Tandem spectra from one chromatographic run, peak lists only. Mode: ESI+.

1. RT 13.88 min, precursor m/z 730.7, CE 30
{51.4, 287}; {52.0, 291}; {55.9, 325}; {80.7, 311}; {90.6, 299}; {108.7, 319}; {131.3, 301}; {220.4, 295}; {224.6, 999}; {267.8, 304}; {350.5, 310}; {539.9, 329}; {621.1, 325}; {715.0, 313}

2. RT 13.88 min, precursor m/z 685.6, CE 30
{60.0, 345}; {62.9, 420}; {62.9, 346}; {65.4, 456}; {65.4, 614}; {68.1, 533}; {68.1, 372}; {71.0, 390}; {71.0, 373}; {71.0, 487}; {74.1, 355}; {213.4, 340}; {301.5, 999}; {403.0, 412}

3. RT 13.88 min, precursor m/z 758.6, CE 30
{57.9, 565}; {68.0, 644}; {73.9, 644}; {116.7, 600}; {120.3, 618}; {134.7, 613}; {144.8, 666}; {218.0, 659}; {225.2, 953}; {301.5, 999}; {334.4, 728}; {559.3, 680}

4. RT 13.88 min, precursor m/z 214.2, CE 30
{50.8, 781}; {62.9, 769}; {65.4, 999}; {66.5, 796}; {71.0, 932}; {74.0, 860}; {77.3, 935}; {77.3, 937}; {80.8, 757}; {88.5, 831}; {113.3, 811}; {167.9, 892}; {207.4, 822}; {210.3, 793}

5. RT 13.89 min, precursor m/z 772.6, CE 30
{62.9, 149}; {69.5, 153}; {71.0, 163}; {79.8, 159}; {81.0, 159}; {89.4, 183}; {101.7, 151}; {153.5, 153}; {221.1, 999}; {301.5, 195}; {301.5, 205}; {349.5, 168}; {403.1, 149}; {505.9, 156}

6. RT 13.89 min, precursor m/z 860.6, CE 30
{63.0, 271}; {65.5, 291}; {65.5, 263}; {65.5, 248}; {68.2, 253}; {133.1, 237}; {172.6, 260}; {215.3, 253}; {220.9, 999}; {220.9, 719}; {301.5, 440}; {301.5, 368}; {458.8, 251}; {721.8, 247}

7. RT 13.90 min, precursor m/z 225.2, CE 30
{60.1, 323}; {62.9, 404}; {65.4, 536}; {65.4, 347}; {65.5, 420}; {65.5, 484}; {68.1, 445}; {80.9, 351}; {150.5, 346}; {174.3, 466}; {225.4, 999}

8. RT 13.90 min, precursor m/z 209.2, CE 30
{62.9, 801}; {62.9, 802}; {62.9, 938}; {65.4, 767}; {65.4, 912}; {65.4, 985}; {68.1, 863}; {92.7, 931}; {93.7, 780}; {102.1, 842}; {152.0, 792}; {176.0, 779}; {193.9, 790}; {195.8, 999}

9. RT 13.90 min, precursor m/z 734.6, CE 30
{62.9, 627}; {73.8, 428}; {77.2, 437}; {77.3, 515}; {130.4, 487}; {224.9, 999}; {256.5, 444}; {318.0, 488}; {418.5, 422}; {427.0, 453}

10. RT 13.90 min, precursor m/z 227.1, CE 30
{65.3, 449}; {65.3, 632}; {74.0, 459}; {80.7, 578}; {80.7, 413}; {88.3, 533}; {90.9, 436}; {106.3, 428}; {107.5, 406}; {115.5, 413}; {120.3, 437}; {121.5, 456}; {218.5, 424}; {225.6, 999}

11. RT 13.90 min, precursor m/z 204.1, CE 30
{55.0, 756}; {60.6, 794}; {63.4, 875}; {63.4, 941}; {66.0, 799}; {74.7, 948}; {75.4, 846}; {93.3, 764}; {105.4, 757}; {144.6, 913}; {168.2, 877}; {187.3, 854}; {188.5, 902}; {193.3, 999}

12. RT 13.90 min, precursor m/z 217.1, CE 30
{55.9, 999}; {56.0, 856}; {57.0, 811}; {58.4, 759}; {59.2, 760}; {63.1, 818}; {65.5, 957}; {68.3, 930}; {68.3, 874}; {69.9, 925}; {81.5, 944}; {93.7, 940}; {97.4, 886}; {112.7, 990}

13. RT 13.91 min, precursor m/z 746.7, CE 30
{68.6, 482}; {74.6, 493}; {81.3, 474}; {84.2, 543}; {85.4, 467}; {101.9, 486}; {105.8, 476}; {152.8, 471}; {293.9, 499}; {301.5, 999}; {369.4, 500}; {588.8, 690}; {666.9, 522}; {693.2, 591}

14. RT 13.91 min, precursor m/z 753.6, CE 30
{53.3, 476}; {54.4, 502}; {65.5, 555}; {65.5, 545}; {68.2, 469}; {84.6, 478}; {91.1, 485}; {102.1, 554}; {189.6, 503}; {224.8, 999}; {224.8, 858}; {301.5, 539}; {402.0, 525}; {521.1, 510}

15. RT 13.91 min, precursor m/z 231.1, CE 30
{60.5, 481}; {65.4, 526}; {71.0, 498}; {71.1, 512}; {74.1, 529}; {77.3, 681}; {121.9, 481}; {126.4, 525}; {133.4, 484}; {176.4, 525}; {181.5, 542}; {198.6, 588}; {225.2, 999}

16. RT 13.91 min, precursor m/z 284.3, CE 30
{56.0, 771}; {68.2, 903}; {70.9, 999}; {73.1, 994}; {73.5, 791}; {74.0, 758}; {77.3, 894}; {85.4, 910}; {96.0, 872}; {96.7, 943}; {142.0, 912}; {253.4, 918}

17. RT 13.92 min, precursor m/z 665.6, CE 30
{65.9, 529}; {74.6, 486}; {87.3, 513}; {88.1, 514}; {93.5, 510}; {114.7, 554}; {123.5, 519}; {145.4, 514}; {156.2, 505}; {174.9, 554}; {222.8, 488}; {301.5, 911}; {301.5, 999}; {405.0, 500}

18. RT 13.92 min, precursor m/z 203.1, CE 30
{50.4, 915}; {58.2, 874}; {62.9, 942}; {65.5, 999}; {68.1, 838}; {71.7, 880}; {77.3, 905}; {84.5, 892}; {116.4, 815}; {137.4, 809}; {144.8, 882}; {150.1, 794}; {174.1, 913}; {183.7, 821}

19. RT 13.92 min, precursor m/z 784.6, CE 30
{62.9, 746}; {65.4, 787}; {68.1, 696}; {68.1, 846}; {69.1, 714}; {80.8, 700}; {84.5, 708}; {97.3, 791}; {301.5, 999}; {301.5, 978}; {420.7, 725}; {448.5, 774}; {564.2, 830}; {685.8, 768}

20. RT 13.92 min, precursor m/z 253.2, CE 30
{65.9, 370}; {66.1, 381}; {81.4, 468}; {84.5, 339}; {86.9, 334}; {91.9, 320}; {95.9, 398}; {102.9, 373}; {109.2, 352}; {112.1, 369}; {139.8, 389}; {151.7, 324}; {224.2, 999}; {238.8, 386}

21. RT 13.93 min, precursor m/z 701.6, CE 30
{51.1, 387}; {60.0, 391}; {65.0, 420}; {67.6, 421}; {67.6, 404}; {67.6, 659}; {70.5, 438}; {85.8, 411}; {150.0, 406}; {223.8, 999}; {223.9, 674}; {408.2, 495}; {442.4, 383}; {476.9, 434}

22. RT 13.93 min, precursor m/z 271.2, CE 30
{56.5, 259}; {58.7, 257}; {67.6, 260}; {67.6, 302}; {67.7, 260}; {76.7, 252}; {80.2, 260}; {135.0, 257}; {148.8, 245}; {155.8, 247}; {158.0, 329}; {222.9, 999}; {253.2, 261}; {255.2, 270}

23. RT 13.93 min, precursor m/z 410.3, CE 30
{61.5, 247}; {64.9, 319}; {65.0, 322}; {66.7, 266}; {67.5, 268}; {67.7, 312}; {67.7, 256}; {80.4, 267}; {83.9, 290}; {95.6, 296}; {106.7, 296}; {121.3, 269}; {211.9, 327}; {224.3, 999}

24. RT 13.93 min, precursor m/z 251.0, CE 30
{52.1, 520}; {59.3, 459}; {65.7, 409}; {65.8, 410}; {81.1, 419}; {92.3, 400}; {104.9, 409}; {107.4, 434}; {118.0, 482}; {122.0, 471}; {127.5, 428}; {165.5, 425}; {224.3, 999}; {224.3, 832}

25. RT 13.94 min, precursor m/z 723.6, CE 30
{60.7, 430}; {65.5, 461}; {71.2, 433}; {71.2, 439}; {92.8, 426}; {102.4, 429}; {108.5, 562}; {165.8, 463}; {173.8, 427}; {224.1, 999}; {301.5, 661}; {409.1, 480}; {427.8, 463}; {459.4, 474}

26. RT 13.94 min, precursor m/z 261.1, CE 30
{65.6, 469}; {65.6, 486}; {68.3, 467}; {71.2, 471}; {84.2, 459}; {84.5, 547}; {93.1, 434}; {108.1, 460}; {137.7, 472}; {170.8, 430}; {194.9, 456}; {223.2, 999}; {223.2, 878}; {252.1, 450}

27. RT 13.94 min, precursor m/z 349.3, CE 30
{57.1, 280}; {67.2, 247}; {69.1, 220}; {81.3, 225}; {82.8, 230}; {85.4, 273}; {93.7, 227}; {143.3, 246}; {161.8, 228}; {222.6, 325}; {222.6, 999}; {227.3, 249}; {254.4, 267}; {301.5, 483}

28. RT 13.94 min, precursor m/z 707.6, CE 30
{50.7, 523}; {56.9, 467}; {63.0, 520}; {87.7, 490}; {106.7, 486}; {224.6, 999}; {224.6, 674}; {307.2, 514}; {365.8, 589}; {400.2, 583}; {445.8, 489}; {526.5, 504}; {588.0, 558}; {596.0, 480}

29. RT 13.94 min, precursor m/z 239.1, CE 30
{58.4, 388}; {61.4, 346}; {62.8, 347}; {62.9, 377}; {65.5, 346}; {65.5, 418}; {68.1, 386}; {75.8, 357}; {88.0, 412}; {88.4, 418}; {102.2, 343}; {158.0, 407}; {163.1, 375}; {225.3, 999}

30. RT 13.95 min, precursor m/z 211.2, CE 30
{50.2, 729}; {50.8, 936}; {58.2, 893}; {74.1, 882}; {77.4, 999}; {77.8, 779}; {80.8, 910}; {82.3, 807}; {82.3, 876}; {92.8, 929}; {97.4, 834}; {97.7, 857}; {105.6, 869}; {150.9, 830}

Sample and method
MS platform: Thermo Q Exactive HF-X Orbitrap
Method: reversed phase C30, polarity switching
Run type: pooled QC
Sample: sample source: Plasma VLDL Fraction; material: Blood (plasma); sec fraction: QC Pool; chromatography: Reversed phase; Thermo Accucore C30 (150 x 2.1 mm, 2.6 µm)
Study: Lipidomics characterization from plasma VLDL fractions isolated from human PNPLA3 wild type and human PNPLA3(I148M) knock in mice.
